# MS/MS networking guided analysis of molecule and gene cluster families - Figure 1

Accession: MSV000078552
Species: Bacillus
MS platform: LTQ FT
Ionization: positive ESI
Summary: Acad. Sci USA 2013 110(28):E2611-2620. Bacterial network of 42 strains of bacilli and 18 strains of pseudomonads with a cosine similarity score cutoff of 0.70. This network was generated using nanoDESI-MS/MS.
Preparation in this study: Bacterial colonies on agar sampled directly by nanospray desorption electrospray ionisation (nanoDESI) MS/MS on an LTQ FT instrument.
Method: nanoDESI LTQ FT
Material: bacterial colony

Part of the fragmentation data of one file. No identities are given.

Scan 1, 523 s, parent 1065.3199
Ion m/z | rel. int.
481.3896 | 126
612.4670 | 90
613.4864 | 83
711.6437 | 100
712.5292 | 193
724.4999 | 190
725.5176 | 438
726.4468 | 551
727.5723 | 235
740.5554 | 98
741.4658 | 98
747.5331 | 142
817.7253 | 177
818.5209 | 388
819.4604 | 999
820.4958 | 437
821.4530 | 95
832.4030 | 81
833.4872 | 224
834.6188 | 140
876.3544 | 90
949.8357 | 180
950.6515 | 481
951.5679 | 218
964.7745 | 135
965.6947 | 94
990.9843 | 80
991.7087 | 218
992.5088 | 143
1000.6194 | 94
1035.6268 | 206
1036.6975 | 190
1045.6847 | 324
1046.5872 | 476
1047.5680 | 341
1048.6266 | 158

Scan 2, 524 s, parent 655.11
Ion m/z | rel. int.
313.1870 | 109
467.1866 | 210
492.3444 | 140
493.3235 | 177
508.3893 | 132
509.3448 | 463
510.2448 | 372
511.3089 | 175
523.3879 | 136
524.4031 | 115
525.3590 | 131
526.3773 | 163
527.3823 | 301
535.3909 | 124
539.3481 | 113
540.4606 | 99
541.3857 | 179
542.2529 | 184
543.1792 | 93
557.4292 | 117
582.4485 | 143
583.4175 | 107
593.3345 | 91
594.3170 | 173
595.3115 | 203
596.3095 | 779
597.3745 | 217
610.2709 | 247
611.3318 | 186
612.2750 | 147
619.3527 | 143
625.3303 | 92
636.3832 | 872
637.3722 | 999
638.3571 | 548
646.3364 | 122

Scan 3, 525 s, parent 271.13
Ion m/z | rel. int.
158.0954 | 39
165.1876 | 56
182.1728 | 999
200.1277 | 639
207.1414 | 61
210.1826 | 109
211.1965 | 655
212.2130 | 103
225.2042 | 133
227.1116 | 47
228.1888 | 128
236.2276 | 36
252.2260 | 178
253.2444 | 771
254.1930 | 200

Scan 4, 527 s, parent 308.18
Ion m/z | rel. int.
164.1974 | 81
175.1814 | 303
176.1313 | 34
177.2085 | 49
178.1249 | 83
192.0839 | 105
193.0562 | 43
195.2302 | 257
199.1804 | 48
203.1245 | 73
206.2030 | 41
211.2110 | 39
221.1940 | 36
222.1317 | 71
226.1946 | 34
227.1005 | 35
235.1748 | 42
237.1427 | 86
239.1966 | 45
243.1480 | 41
248.2351 | 53
248.9998 | 38
249.8820 | 50
252.2734 | 46
253.2696 | 34
262.2411 | 110
263.2322 | 148
264.2320 | 113
271.1585 | 49
272.2131 | 371
279.2803 | 53
280.2372 | 74
281.3365 | 51
289.1835 | 676
290.1895 | 999
291.2755 | 278

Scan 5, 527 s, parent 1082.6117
Ion m/z | rel. int.
727.4261 | 65
730.4044 | 55
731.5250 | 41
738.5595 | 49
739.7925 | 114
740.6113 | 170
741.6213 | 64
745.4797 | 116
754.5347 | 48
984.5188 | 51
1045.5835 | 49
1046.6084 | 124
1047.6904 | 36
1063.6876 | 364
1064.6453 | 999
1065.6068 | 297

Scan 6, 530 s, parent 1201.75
Ion m/z | rel. int.
689.4703 | 223
695.7664 | 306
696.3950 | 755
697.2236 | 311
705.5110 | 162
753.3173 | 157
756.2079 | 183
758.4830 | 260
759.5085 | 159
844.3159 | 244
851.4918 | 286
858.2334 | 157
873.0636 | 218
933.1198 | 357
1014.2141 | 178
1015.4246 | 159
1022.7904 | 156
1053.2886 | 295
1055.3977 | 188
1056.5065 | 255
1067.9686 | 196
1083.7069 | 485
1084.7919 | 368
1086.0922 | 178
1112.1654 | 159
1121.1752 | 168
1139.7883 | 179
1156.7665 | 228
1158.5387 | 209
1164.5134 | 278
1165.6536 | 183
1179.9457 | 161
1182.5989 | 884
1183.5361 | 999
1184.2208 | 384
1184.8629 | 321

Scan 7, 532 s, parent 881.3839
Ion m/z | rel. int.
377.3434 | 36
482.3518 | 49
524.1900 | 37
527.3147 | 93
566.1860 | 114
600.9318 | 38
601.5817 | 85
602.5048 | 41
608.2476 | 172
619.4102 | 604
620.4796 | 257
652.6827 | 41
656.3489 | 78
658.3041 | 768
659.3894 | 283
672.4364 | 50
682.3848 | 62
690.3906 | 37
699.7103 | 92
700.3533 | 402
701.3864 | 134
718.4055 | 43
751.6216 | 45
762.3928 | 41
764.4626 | 40
771.2552 | 117
772.4170 | 37
789.3812 | 999
790.5186 | 511
819.0294 | 43
836.7688 | 64
837.5118 | 48
838.3297 | 52
862.7274 | 226
863.5183 | 640
864.4419 | 358

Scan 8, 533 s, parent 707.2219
Ion m/z | rel. int.
365.2153 | 995
366.2179 | 999
367.2348 | 36
463.4463 | 65
594.3956 | 79
595.5012 | 48
665.3042 | 30
689.4077 | 43
690.4066 | 143
691.4243 | 82
692.3205 | 51

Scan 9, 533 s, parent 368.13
Ion m/z | rel. int.
140.1386 | 526
156.0558 | 66
180.1920 | 288
187.0278 | 67
188.1341 | 75
203.1424 | 229
204.1097 | 123
205.1653 | 270
234.2192 | 63
236.2212 | 70
237.2317 | 62
250.2261 | 62
251.1785 | 59
252.2696 | 90
254.1555 | 88
255.1944 | 74
268.2526 | 113
269.2391 | 88
277.2767 | 109
278.1917 | 153
279.2032 | 72
292.9368 | 72
297.3513 | 64
305.2564 | 115
306.2675 | 100
307.1362 | 492
308.2503 | 130
323.3566 | 98
324.3023 | 71
331.1828 | 67
332.2426 | 96
339.3555 | 62
347.4044 | 53
349.2182 | 999
350.2429 | 688
351.2440 | 147

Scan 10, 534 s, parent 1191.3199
Ion m/z | rel. int.
705.3300 | 47
807.3286 | 32
849.3492 | 82
867.3090 | 227
868.4567 | 37
969.2618 | 98
1011.3485 | 256
1029.3036 | 543
1030.4014 | 177
1071.3961 | 127
1131.3761 | 999
1132.4340 | 260
1172.0010 | 53
1173.3778 | 97

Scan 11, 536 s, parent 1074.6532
Ion m/z | rel. int.
479.3224 | 120
480.2834 | 109
481.4167 | 53
610.4279 | 65
611.3901 | 47
612.5786 | 31
723.5048 | 384
724.5596 | 582
725.4978 | 183
732.9275 | 53
733.6205 | 50
734.4771 | 47
758.4805 | 51
759.6371 | 77
760.5947 | 64
761.4850 | 42
830.5132 | 239
831.4579 | 999
832.5115 | 456
833.6023 | 118
849.5974 | 64
960.8292 | 32
961.8114 | 41
962.6382 | 442
963.6107 | 146
964.7977 | 40
976.5667 | 41
977.6344 | 58
1003.7246 | 205
1004.6959 | 70
1005.7355 | 39
1047.7415 | 177
1048.7089 | 109
1057.6743 | 169
1058.6802 | 108

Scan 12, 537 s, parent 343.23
Ion m/z | rel. int.
129.1020 | 49
163.0905 | 72
180.1282 | 298
194.2158 | 40
195.2058 | 90
197.0905 | 58
213.1935 | 129
215.2173 | 65
222.1946 | 42
227.2590 | 95
228.1687 | 112
229.2158 | 254
230.2501 | 81
243.1826 | 41
244.2283 | 63
246.2720 | 57
252.1700 | 120
255.2728 | 42
270.2442 | 58
271.2107 | 63
272.2507 | 39
280.2022 | 39
281.3081 | 81
282.2439 | 66
283.2281 | 180
284.1845 | 156
288.2830 | 41
296.2457 | 67
297.2560 | 179
298.2485 | 107
299.2631 | 66
306.1380 | 148
307.3705 | 114
324.2091 | 999
325.2242 | 950
326.3118 | 377

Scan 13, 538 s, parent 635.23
Ion m/z | rel. int.
293.2500 | 56
310.2877 | 69
365.2276 | 97
390.2809 | 72
447.2232 | 156
472.3378 | 158
473.3622 | 68
487.3570 | 112
488.2802 | 77
503.4588 | 70
505.2865 | 110
506.3315 | 74
514.4685 | 129
515.4403 | 63
519.2672 | 146
520.3209 | 138
521.4343 | 116
532.3916 | 255
533.3661 | 999
534.3246 | 109
535.2983 | 75
544.1113 | 100
546.4145 | 56
560.4034 | 117
572.3688 | 100
575.5806 | 79
589.4376 | 57
590.3171 | 198
591.3012 | 114
598.3522 | 247
599.5449 | 57
604.3571 | 75
616.2968 | 898
617.3180 | 436
618.4586 | 182
625.1735 | 94

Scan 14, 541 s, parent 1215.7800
Ion m/z | rel. int.
689.3345 | 167
711.1240 | 405
785.0386 | 238
883.1011 | 158
952.1095 | 147
987.5404 | 197
1013.4521 | 306
1029.3004 | 158
1030.3733 | 159
1036.6310 | 779
1044.5079 | 170
1053.3743 | 146
1054.3394 | 215
1055.4081 | 194
1065.6255 | 164
1068.2041 | 201
1084.7782 | 170
1086.0321 | 148
1087.6122 | 160
1097.6421 | 406
1098.6873 | 312
1100.6923 | 242
1126.5983 | 151
1127.5348 | 145
1142.0880 | 158
1149.2675 | 162
1154.8567 | 157
1169.3682 | 232
1171.5863 | 252
1180.6182 | 151
1186.2682 | 343
1193.2865 | 181
1196.5204 | 456
1197.7249 | 999
1198.7665 | 870
1199.7106 | 387

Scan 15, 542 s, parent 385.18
Ion m/z | rel. int.
140.1664 | 243
156.1366 | 89
171.0958 | 361
203.1245 | 510
204.1361 | 510
205.2297 | 211
236.0849 | 234
237.1638 | 141
239.2646 | 87
251.2206 | 94
252.2354 | 74
253.1847 | 105
254.1863 | 383
255.2198 | 198
267.2653 | 141
269.2235 | 86
270.1301 | 115
271.1204 | 125
272.1961 | 147
273.2714 | 99
287.3394 | 305
294.3577 | 84
295.3488 | 131
311.2498 | 115
313.3340 | 80
324.3319 | 115
325.2912 | 102
338.3904 | 82
340.1968 | 143
341.1517 | 107
349.3319 | 123
350.3478 | 76
366.2669 | 912
367.2400 | 999
368.2056 | 393
375.1297 | 84

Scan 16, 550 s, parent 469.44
Ion m/z | rel. int.
244.2464 | 81
258.2579 | 86
272.3264 | 96
306.1748 | 121
307.2968 | 132
321.3224 | 97
322.2629 | 171
323.2477 | 85
336.2532 | 120
337.1525 | 122
338.1794 | 79
339.2315 | 81
340.2015 | 290
341.3245 | 165
349.2639 | 82
350.3256 | 82
351.3189 | 88
353.3408 | 82
355.3314 | 135
356.2411 | 116
369.3649 | 110
370.2875 | 123
382.4227 | 120
397.2321 | 101
398.4078 | 149
406.3302 | 101
409.2804 | 92
411.3515 | 102
424.3552 | 159
425.3331 | 189
432.2522 | 93
439.0450 | 136
450.2560 | 999
451.2955 | 909
452.3489 | 259
459.5566 | 212

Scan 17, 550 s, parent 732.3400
Ion m/z | rel. int.
226.0708 | 97
389.2163 | 108
509.2294 | 80
517.2468 | 92
518.2844 | 88
527.3291 | 177
552.2928 | 84
569.3212 | 159
570.3618 | 114
584.2915 | 100
585.3534 | 125
600.4205 | 118
601.3884 | 97
602.5419 | 86
603.4011 | 135
604.5120 | 104
612.3472 | 120
615.3383 | 94
616.5244 | 123
617.5693 | 124
618.3955 | 82
619.4355 | 114
633.2974 | 95
670.7212 | 118
671.4056 | 152
672.3387 | 95
687.2229 | 239
688.3561 | 207
689.4301 | 140
695.3770 | 144
696.3677 | 154
697.3199 | 133
713.4191 | 938
714.4211 | 999
715.3986 | 483
722.1937 | 120

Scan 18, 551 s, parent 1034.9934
Ion m/z | rel. int.
463.5038 | 118
465.3807 | 99
479.2972 | 158
480.2935 | 130
695.5699 | 97
696.5095 | 94
708.6005 | 194
709.4919 | 504
710.5253 | 848
711.4565 | 319
717.6059 | 99
724.5370 | 161
731.4836 | 117
787.6302 | 117
788.6630 | 459
789.5564 | 700
790.6429 | 226
802.6969 | 452
803.5115 | 999
804.4524 | 513
821.5804 | 89
918.6316 | 98
919.7914 | 113
920.6077 | 383
921.6719 | 148
933.5323 | 93
934.5883 | 523
935.6935 | 240
960.9417 | 99
961.7750 | 328
962.6713 | 130
989.6866 | 153
1005.5779 | 417
1006.5082 | 130
1015.5936 | 877
1016.6255 | 505

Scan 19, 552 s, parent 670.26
Ion m/z | rel. int.
327.2040 | 68
347.1804 | 379
489.1240 | 56
498.3111 | 91
507.4418 | 85
508.5323 | 90
509.2402 | 999
523.2202 | 76
524.4001 | 79
525.2483 | 187
527.2216 | 223
528.1296 | 60
538.3536 | 61
539.3965 | 62
542.2897 | 72
549.1105 | 71
550.3988 | 93
551.5630 | 67
552.3148 | 148
553.3778 | 57
554.4047 | 82
555.5206 | 97
556.3496 | 76
557.3063 | 62
558.4474 | 58
569.3607 | 78
625.5763 | 99
626.3938 | 84
633.3375 | 99
634.4325 | 74
635.4348 | 79
651.2402 | 516
652.3198 | 546
653.3355 | 282
654.1906 | 65
660.7234 | 77

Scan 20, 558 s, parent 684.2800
Ion m/z | rel. int.
324.9779 | 129
341.1905 | 168
342.2010 | 389
403.1508 | 134
422.8136 | 147
445.2874 | 194
451.1816 | 167
456.2839 | 186
504.2452 | 231
505.2053 | 229
521.3037 | 210
522.4923 | 137
527.2410 | 999
528.3773 | 308
531.2134 | 135
537.1394 | 116
543.2550 | 542
544.2557 | 271
546.5651 | 115
550.5092 | 180
564.3489 | 291
566.6301 | 201
567.5393 | 150
569.6531 | 152
570.4791 | 197
584.9164 | 118
597.4603 | 174
622.3702 | 186
630.5185 | 209
639.2668 | 175
648.9830 | 244
654.4542 | 120
665.2787 | 840
666.3337 | 609
667.4268 | 552
668.5297 | 155

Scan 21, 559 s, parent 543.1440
Ion m/z | rel. int.
285.0400 | 206
301.0893 | 336
303.0539 | 141
362.1208 | 114
363.2447 | 280
363.9651 | 104
376.9183 | 95
377.9768 | 127
381.1935 | 232
383.3103 | 98
400.4174 | 113
411.3461 | 174
412.3773 | 139
414.8231 | 92
423.4123 | 104
426.3491 | 109
428.4356 | 317
429.4134 | 94
430.3239 | 138
443.3030 | 125
445.4027 | 102
447.3864 | 103
483.4100 | 103
484.1021 | 174
497.5040 | 116
498.2731 | 97
512.5118 | 110
520.4307 | 131
523.8392 | 162
524.4532 | 813
525.3278 | 999
526.4279 | 389
527.4557 | 131
534.0684 | 140
534.9301 | 100
541.6115 | 103

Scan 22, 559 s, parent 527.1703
Ion m/z | rel. int.
185.2001 | 38
203.2501 | 42
305.2370 | 49
347.1831 | 866
348.2834 | 105
365.2125 | 999
366.1721 | 117
407.1676 | 34
467.1978 | 539
468.2402 | 84
509.1531 | 229
510.2357 | 50

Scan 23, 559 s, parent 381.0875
Ion m/z | rel. int.
140.1832 | 122
162.2105 | 165
170.0495 | 64
188.2155 | 95
202.1154 | 889
216.1795 | 63
229.2837 | 99
234.2521 | 86
236.2000 | 115
250.1108 | 299
251.2604 | 143
265.2890 | 102
267.1701 | 109
269.2172 | 56
283.1061 | 99
290.3618 | 230
291.9812 | 117
296.3673 | 128
297.0085 | 81
306.9342 | 83
320.0720 | 53
320.7386 | 147
326.3575 | 337
334.3137 | 107
336.2599 | 260
337.0056 | 57
339.2495 | 113
343.2908 | 94
344.2356 | 299
345.3619 | 99
349.4117 | 137
362.2383 | 830
363.2453 | 999
364.1592 | 158
371.6651 | 180
374.1457 | 95

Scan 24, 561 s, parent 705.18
Ion m/z | rel. int.
361.4252 | 128
362.2865 | 222
363.1614 | 241
427.2883 | 166
442.7309 | 114
478.4337 | 146
525.1952 | 391
533.3373 | 217
540.8575 | 155
543.2637 | 683
544.3804 | 297
547.2972 | 152
557.2507 | 109
558.2574 | 106
573.3898 | 149
574.3937 | 134
575.5680 | 144
576.3638 | 182
587.3164 | 113
588.4352 | 255
590.4135 | 133
591.3868 | 206
593.5013 | 108
645.0220 | 304
659.4191 | 167
660.2828 | 216
661.5012 | 228
662.4607 | 119
668.4141 | 150
669.2874 | 133
670.3116 | 204
685.5146 | 510
686.4944 | 769
687.3799 | 999
688.3564 | 554
696.2623 | 168

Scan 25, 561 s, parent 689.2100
Ion m/z | rel. int.
347.2101 | 354
348.2811 | 42
365.1591 | 260
366.3034 | 37
467.2758 | 70
509.2563 | 761
510.2023 | 155
527.2938 | 999
528.3666 | 175
569.2183 | 57
629.2673 | 574
630.2587 | 141
671.2251 | 155
672.3246 | 55

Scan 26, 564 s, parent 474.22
Ion m/z | rel. int.
227.2126 | 91
245.2238 | 124
308.3737 | 87
309.3619 | 70
311.3127 | 175
326.2403 | 130
327.2901 | 128
340.2529 | 107
341.2531 | 76
344.3152 | 138
345.3825 | 188
347.1273 | 460
356.3321 | 139
357.3091 | 67
358.1379 | 117
360.3150 | 183
374.3360 | 113
378.2917 | 69
382.2936 | 68
383.1894 | 113
384.2695 | 64
395.3185 | 63
406.7726 | 74
409.1781 | 147
411.3535 | 73
413.4459 | 119
414.3841 | 104
429.4232 | 222
430.3608 | 102
431.3128 | 73
437.3191 | 257
438.3174 | 162
444.4204 | 92
455.2354 | 867
456.2504 | 999
457.3800 | 296

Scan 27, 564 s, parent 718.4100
Ion m/z | rel. int.
214.1963 | 107
321.1799 | 86
375.1875 | 94
435.0494 | 97
436.2072 | 245
484.1401 | 139
527.3491 | 179
531.4650 | 89
555.5727 | 174
556.5182 | 136
588.3432 | 205
589.4929 | 156
590.3502 | 87
597.4216 | 383
598.2369 | 833
599.2902 | 242
602.3417 | 121
604.3822 | 153
618.3888 | 90
627.3798 | 176
629.3424 | 131
645.3313 | 89
655.1964 | 90
657.4841 | 221
658.2914 | 405
659.3226 | 85
673.3147 | 341
674.2954 | 314
675.3892 | 134
681.1738 | 194
682.2883 | 159
687.4772 | 223
689.3186 | 102
699.3834 | 999
700.3453 | 684
701.4178 | 337

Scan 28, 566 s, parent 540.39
Ion m/z | rel. int.
377.3637 | 147
392.1874 | 238
393.2569 | 201
408.3581 | 117
409.1696 | 149
410.2904 | 211
411.3824 | 244
412.3034 | 137
419.3334 | 134
420.3163 | 179
424.3598 | 167
425.3388 | 112
426.2918 | 408
427.4254 | 130
438.2033 | 147
439.4003 | 201
440.2319 | 171
449.2344 | 111
467.5305 | 163
477.1502 | 112
478.9350 | 181
480.2539 | 243
481.4647 | 150
482.5316 | 183
494.4599 | 102
495.4583 | 340
496.4417 | 236
497.5505 | 209
509.4729 | 114
510.6009 | 108
521.2688 | 999
522.2507 | 689
523.2566 | 438
524.4366 | 125
530.2701 | 295
531.7055 | 164

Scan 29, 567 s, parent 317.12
Ion m/z | rel. int.
129.1118 | 100
143.1474 | 89
154.1744 | 101
158.1867 | 43
168.1346 | 48
180.1137 | 143
185.0491 | 53
186.1682 | 47
188.1441 | 36
196.1585 | 553
197.1102 | 72
199.0756 | 35
201.0938 | 83
202.1248 | 97
203.0862 | 108
204.2449 | 67
217.2384 | 78
226.0193 | 149
227.1174 | 92
228.1817 | 42
236.2343 | 126
245.1773 | 40
246.2380 | 37
254.1077 | 102
255.2183 | 35
257.1176 | 50
270.2146 | 53
271.2860 | 68
272.2254 | 236
274.3214 | 36
280.2163 | 181
281.2139 | 59
282.3042 | 42
298.1586 | 999
299.1955 | 431
300.1939 | 148

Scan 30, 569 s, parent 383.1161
Ion m/z | rel. int.
140.1548 | 32
202.1241 | 533
203.1974 | 999
268.1679 | 36
270.2007 | 33
293.1593 | 36
364.2699 | 172
365.3279 | 120
366.2638 | 76
374.4601 | 34
